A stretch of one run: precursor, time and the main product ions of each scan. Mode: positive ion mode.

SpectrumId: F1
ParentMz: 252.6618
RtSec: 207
peak_mz: [77.043, 84.087, 86.101, 103.058, 120.083, 121.087, 123.093, 129.104, 130.107, 137.004, 149.026, 181.172, 183.112, 195.187, 197.163, 198.177, 214.083, 214.189, 224.183, 225.147, 225.180, 235.140]
rel: [76, 371, 85, 390, 999, 222, 71, 814, 183, 66, 109, 86, 75, 84, 228, 66, 74, 133, 175, 122, 81, 68]

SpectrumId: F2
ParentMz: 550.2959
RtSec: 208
peak_mz: [86.099, 120.083, 129.106, 136.078, 155.079, 159.091, 171.112, 172.109, 199.180, 201.124, 202.128, 203.137, 215.137, 237.121, 258.142, 288.198, 297.153, 325.156, 332.162, 403.234, 435.267, 550.290]
rel: [571, 701, 294, 460, 255, 203, 239, 204, 211, 999, 224, 177, 389, 167, 516, 430, 527, 265, 208, 306, 371, 614]

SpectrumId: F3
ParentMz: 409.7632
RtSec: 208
peak_mz: [110.074, 120.084, 121.085, 129.103, 166.086, 197.107, 201.117, 211.145, 215.131, 229.155, 231.116, 249.122, 254.155, 263.141, 268.175, 285.202, 313.198, 318.718, 327.226, 381.248, 398.285, 409.761]
rel: [263, 826, 288, 999, 949, 415, 237, 306, 275, 363, 426, 283, 272, 261, 233, 584, 676, 247, 244, 280, 981, 289]

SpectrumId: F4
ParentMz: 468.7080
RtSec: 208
peak_mz: [120.084, 129.106, 132.083, 136.075, 141.104, 157.135, 159.092, 170.062, 175.092, 188.071, 190.068, 201.124, 215.147, 240.137, 260.197, 261.090, 317.187, 353.181, 389.242, 389.720, 400.110, 460.197]
rel: [527, 725, 451, 608, 256, 331, 912, 802, 277, 301, 791, 245, 278, 864, 638, 248, 266, 273, 403, 416, 469, 999]

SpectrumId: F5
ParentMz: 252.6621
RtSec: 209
peak_mz: [82.069, 84.084, 96.082, 103.059, 111.094, 116.073, 120.083, 120.961, 121.085, 129.104, 131.088, 162.117, 169.177, 179.154, 194.118, 195.151, 197.162, 206.081, 207.150, 224.176, 229.151, 242.183]
rel: [54, 223, 54, 165, 49, 73, 872, 54, 107, 999, 51, 70, 56, 90, 66, 116, 75, 51, 79, 130, 55, 73]

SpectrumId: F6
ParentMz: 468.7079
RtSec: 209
peak_mz: [86.101, 120.082, 129.103, 130.066, 132.082, 136.075, 159.092, 160.079, 170.060, 190.067, 197.127, 201.124, 229.153, 240.132, 257.089, 260.193, 285.086, 382.105, 400.112, 460.196, 460.697, 461.196]
rel: [133, 186, 562, 143, 144, 182, 999, 129, 697, 211, 192, 203, 123, 289, 172, 342, 147, 126, 146, 177, 228, 200]

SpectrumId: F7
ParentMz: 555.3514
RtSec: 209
peak_mz: [86.100, 120.082, 129.104, 130.090, 136.076, 147.114, 215.137, 229.154, 230.154, 254.150, 258.144, 259.148, 277.150, 295.164, 297.152, 325.146, 343.226, 371.228, 372.232, 496.361, 552.294, 555.354]
rel: [56, 57, 91, 77, 57, 57, 68, 158, 53, 55, 256, 52, 63, 69, 124, 152, 85, 300, 75, 78, 53, 999]

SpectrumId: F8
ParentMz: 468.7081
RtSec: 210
peak_mz: [104.056, 120.084, 129.104, 130.068, 132.082, 159.093, 160.096, 170.060, 171.063, 190.067, 197.129, 229.152, 231.060, 240.133, 257.095, 260.196, 285.084, 362.102, 400.109, 417.140, 460.194, 460.695]
rel: [174, 151, 697, 259, 357, 999, 131, 848, 117, 425, 112, 117, 174, 317, 161, 326, 230, 115, 141, 116, 369, 114]

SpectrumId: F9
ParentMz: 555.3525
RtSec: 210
peak_mz: [86.099, 120.084, 129.105, 136.076, 147.113, 199.183, 200.139, 215.138, 218.149, 227.176, 229.155, 230.152, 258.144, 259.143, 295.164, 296.167, 297.153, 325.150, 371.227, 372.231, 496.356, 555.351]
rel: [47, 33, 65, 50, 69, 45, 38, 40, 105, 34, 108, 34, 164, 44, 36, 53, 59, 145, 175, 30, 91, 999]

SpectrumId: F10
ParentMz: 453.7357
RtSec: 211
peak_mz: [86.100, 120.083, 129.106, 166.086, 173.129, 184.074, 185.056, 185.097, 186.119, 197.131, 200.139, 201.124, 202.082, 227.175, 229.154, 230.078, 244.131, 249.121, 271.176, 288.202, 417.243, 451.228]
rel: [209, 814, 572, 226, 527, 203, 257, 223, 199, 201, 450, 308, 261, 232, 999, 460, 202, 233, 195, 211, 407, 195]

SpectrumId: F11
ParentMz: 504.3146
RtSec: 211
peak_mz: [84.085, 86.100, 104.055, 120.084, 129.105, 143.121, 159.093, 166.086, 173.127, 181.135, 184.069, 197.126, 197.163, 201.121, 202.081, 224.174, 225.165, 230.075, 242.149, 263.139, 264.141, 284.124]
rel: [105, 96, 36, 130, 435, 42, 103, 63, 41, 43, 42, 41, 52, 67, 100, 56, 44, 95, 37, 999, 163, 62]

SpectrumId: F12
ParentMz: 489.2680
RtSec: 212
peak_mz: [86.100, 120.083, 129.106, 132.104, 136.078, 143.117, 147.116, 185.165, 199.181, 200.140, 201.124, 215.138, 229.119, 229.155, 233.133, 243.136, 244.090, 244.140, 249.157, 258.145, 261.147, 263.141]
rel: [774, 418, 339, 241, 631, 360, 848, 265, 611, 310, 999, 645, 364, 811, 310, 737, 331, 255, 656, 942, 354, 613]

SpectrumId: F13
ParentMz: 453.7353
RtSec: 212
peak_mz: [86.101, 87.103, 120.082, 129.103, 132.104, 136.077, 137.081, 146.063, 157.060, 173.128, 184.076, 197.130, 199.182, 200.139, 201.120, 202.081, 229.154, 230.074, 230.159, 417.242, 436.715, 451.229]
rel: [129, 188, 451, 175, 117, 195, 121, 120, 166, 256, 171, 116, 173, 236, 393, 257, 999, 235, 135, 294, 155, 350]

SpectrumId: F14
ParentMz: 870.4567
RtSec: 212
peak_mz: [270.106, 287.133, 398.167, 497.227, 498.230, 512.238, 529.254, 555.844, 595.272, 611.302, 622.282, 623.293, 628.328, 629.333, 630.330, 640.294, 721.353, 722.350, 739.363, 740.365, 867.432, 870.455]
rel: [129, 84, 249, 145, 84, 75, 67, 68, 74, 83, 129, 68, 999, 381, 82, 273, 155, 100, 263, 76, 103, 584]

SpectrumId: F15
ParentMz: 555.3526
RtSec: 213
peak_mz: [86.101, 120.081, 129.104, 130.088, 147.114, 199.180, 218.148, 229.153, 230.152, 258.143, 259.148, 284.122, 295.166, 297.153, 325.147, 331.230, 343.232, 371.229, 496.357, 497.363, 546.839, 555.352]
rel: [78, 26, 67, 72, 113, 29, 153, 28, 26, 191, 49, 46, 53, 61, 65, 55, 36, 39, 90, 28, 30, 999]

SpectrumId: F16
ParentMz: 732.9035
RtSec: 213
peak_mz: [132.107, 215.136, 258.144, 326.147, 330.191, 340.181, 343.229, 415.254, 416.267, 517.266, 533.255, 555.358, 555.847, 603.303, 728.897, 729.400, 729.861, 730.369, 730.421, 730.871, 731.392, 732.904]
rel: [30, 44, 67, 28, 27, 24, 34, 34, 23, 29, 23, 27, 28, 29, 28, 24, 23, 30, 32, 25, 45, 999]

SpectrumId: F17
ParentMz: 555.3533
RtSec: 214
peak_mz: [86.101, 129.105, 130.088, 147.114, 200.140, 201.123, 218.150, 230.150, 258.144, 259.147, 284.123, 295.164, 296.167, 331.232, 343.232, 371.226, 390.240, 468.361, 496.356, 497.362, 546.843, 555.353]
rel: [95, 56, 48, 87, 26, 25, 154, 22, 254, 57, 44, 68, 29, 58, 47, 51, 22, 25, 101, 37, 25, 999]

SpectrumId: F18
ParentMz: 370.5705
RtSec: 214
peak_mz: [112.090, 129.104, 130.090, 147.114, 155.084, 157.108, 183.151, 186.125, 187.074, 218.149, 225.171, 242.198, 253.164, 256.125, 269.205, 270.191, 284.123, 285.123, 300.159, 331.230, 355.280, 356.281]
rel: [98, 260, 96, 138, 357, 313, 152, 116, 106, 281, 282, 415, 85, 86, 143, 545, 628, 141, 144, 145, 999, 215]

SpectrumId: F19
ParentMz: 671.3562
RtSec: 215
peak_mz: [129.105, 159.090, 199.109, 201.125, 215.137, 217.161, 227.105, 227.150, 228.098, 229.114, 245.077, 269.119, 298.173, 300.118, 326.174, 327.175, 340.189, 430.247, 443.246, 444.251, 508.275, 671.350]
rel: [248, 120, 574, 179, 193, 128, 999, 123, 130, 257, 116, 113, 180, 115, 436, 122, 119, 139, 744, 257, 148, 131]

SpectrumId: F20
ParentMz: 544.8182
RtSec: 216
peak_mz: [120.084, 129.106, 166.089, 187.111, 199.183, 201.123, 215.139, 226.123, 229.153, 235.105, 249.124, 267.133, 277.117, 298.140, 300.162, 316.188, 378.166, 411.224, 504.280, 542.317, 543.308, 544.819]
rel: [231, 147, 159, 102, 202, 320, 153, 98, 300, 92, 112, 226, 154, 237, 112, 93, 104, 95, 89, 199, 92, 999]

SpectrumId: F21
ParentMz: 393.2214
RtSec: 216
peak_mz: [102.061, 120.084, 129.104, 141.103, 143.121, 144.083, 149.026, 156.105, 158.099, 159.094, 166.085, 184.152, 188.070, 195.075, 201.123, 223.107, 229.119, 233.062, 235.108, 240.140, 259.103, 263.102]
rel: [118, 459, 364, 127, 224, 108, 131, 195, 117, 162, 125, 96, 287, 157, 999, 98, 114, 97, 241, 98, 92, 119]

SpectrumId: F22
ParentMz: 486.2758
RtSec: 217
peak_mz: [129.104, 159.092, 173.128, 186.122, 187.145, 197.130, 199.109, 201.123, 207.079, 215.139, 227.176, 229.117, 243.131, 263.141, 267.178, 281.198, 283.140, 285.190, 300.170, 370.285, 398.273, 413.255]
rel: [999, 230, 426, 604, 273, 330, 237, 377, 368, 458, 232, 226, 330, 294, 396, 229, 333, 353, 265, 236, 985, 529]

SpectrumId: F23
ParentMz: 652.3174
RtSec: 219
peak_mz: [143.120, 145.058, 219.116, 229.153, 243.130, 257.125, 275.132, 295.162, 303.127, 368.160, 386.162, 419.234, 429.246, 517.196, 629.330, 629.845, 645.307, 645.846, 646.307, 647.317, 650.398, 652.323]
rel: [190, 311, 301, 379, 206, 214, 217, 189, 280, 208, 225, 216, 197, 307, 999, 328, 192, 249, 361, 272, 225, 831]

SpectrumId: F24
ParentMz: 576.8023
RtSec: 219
peak_mz: [86.102, 120.084, 132.106, 136.078, 201.123, 203.068, 212.103, 215.138, 216.138, 229.150, 344.141, 345.102, 391.199, 404.754, 405.252, 444.747, 481.275, 484.320, 485.324, 486.327, 559.783, 576.807]
rel: [183, 464, 372, 147, 286, 154, 301, 222, 146, 286, 157, 165, 319, 933, 196, 146, 158, 999, 339, 160, 161, 307]

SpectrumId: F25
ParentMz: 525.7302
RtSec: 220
peak_mz: [120.083, 129.105, 130.067, 159.092, 187.108, 199.087, 215.138, 229.115, 229.151, 245.074, 256.105, 260.196, 273.132, 274.136, 284.102, 301.125, 389.235, 460.196, 460.696, 508.700, 509.709, 525.727]
rel: [271, 588, 336, 211, 338, 515, 150, 230, 212, 209, 196, 555, 999, 224, 281, 239, 211, 249, 249, 165, 152, 250]

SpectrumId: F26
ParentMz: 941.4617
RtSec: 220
peak_mz: [211.143, 239.098, 264.141, 293.113, 298.163, 350.132, 374.211, 475.253, 503.246, 532.220, 556.305, 564.322, 574.315, 676.322, 703.374, 704.371, 741.343, 742.349, 743.364, 937.957, 939.453, 941.461]
rel: [270, 87, 71, 134, 84, 82, 287, 96, 217, 77, 117, 81, 148, 74, 224, 88, 999, 510, 246, 81, 82, 995]

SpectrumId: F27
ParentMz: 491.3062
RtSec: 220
peak_mz: [86.100, 102.058, 115.089, 120.083, 132.105, 136.076, 183.114, 188.071, 200.140, 201.125, 203.140, 215.138, 229.121, 263.138, 264.140, 284.122, 285.126, 301.151, 310.129, 383.272, 468.363, 486.268]
rel: [189, 187, 148, 409, 171, 223, 176, 134, 324, 327, 483, 207, 174, 999, 212, 599, 156, 135, 158, 178, 367, 300]

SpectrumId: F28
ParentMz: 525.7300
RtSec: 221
peak_mz: [104.055, 120.083, 129.104, 130.068, 159.093, 170.064, 187.108, 199.088, 215.140, 240.133, 245.072, 256.108, 260.196, 273.133, 301.127, 362.100, 371.227, 389.239, 460.193, 508.701, 520.279, 525.728]
rel: [320, 191, 816, 594, 646, 186, 321, 239, 256, 392, 167, 245, 621, 999, 382, 180, 167, 176, 288, 190, 208, 239]

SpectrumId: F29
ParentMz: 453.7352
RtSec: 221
peak_mz: [120.082, 129.100, 157.062, 173.127, 184.071, 185.057, 201.124, 202.082, 229.151, 230.075, 249.120, 263.133, 277.123, 281.112, 284.119, 288.198, 298.135, 304.163, 343.161, 417.242, 451.229, 452.223]
rel: [490, 207, 249, 529, 628, 424, 480, 927, 588, 916, 293, 226, 245, 379, 274, 431, 202, 217, 263, 851, 999, 260]

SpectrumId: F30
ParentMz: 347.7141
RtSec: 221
peak_mz: [86.101, 110.074, 120.082, 132.105, 138.069, 157.132, 178.133, 197.132, 203.137, 206.130, 209.102, 223.157, 224.158, 233.141, 250.162, 251.149, 252.153, 268.176, 302.162, 326.158, 344.171, 345.166]
rel: [123, 565, 96, 132, 84, 112, 354, 68, 65, 106, 69, 619, 155, 136, 82, 999, 243, 157, 169, 61, 188, 66]

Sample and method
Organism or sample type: Homo sapiens
Acquired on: maXis
Preparation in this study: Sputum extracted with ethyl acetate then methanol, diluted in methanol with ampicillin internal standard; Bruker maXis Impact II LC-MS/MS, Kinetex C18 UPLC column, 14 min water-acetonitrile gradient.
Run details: extract: ethyl acetate and methanol; method: Bruker maXis Impact II, C18 reversed-phase LC-MS/MS; clinical group: cystic fibrosis; material: sputum
Dataset: Longitudinal CF Sputum Samples
Tags: Cystic Fibrosis
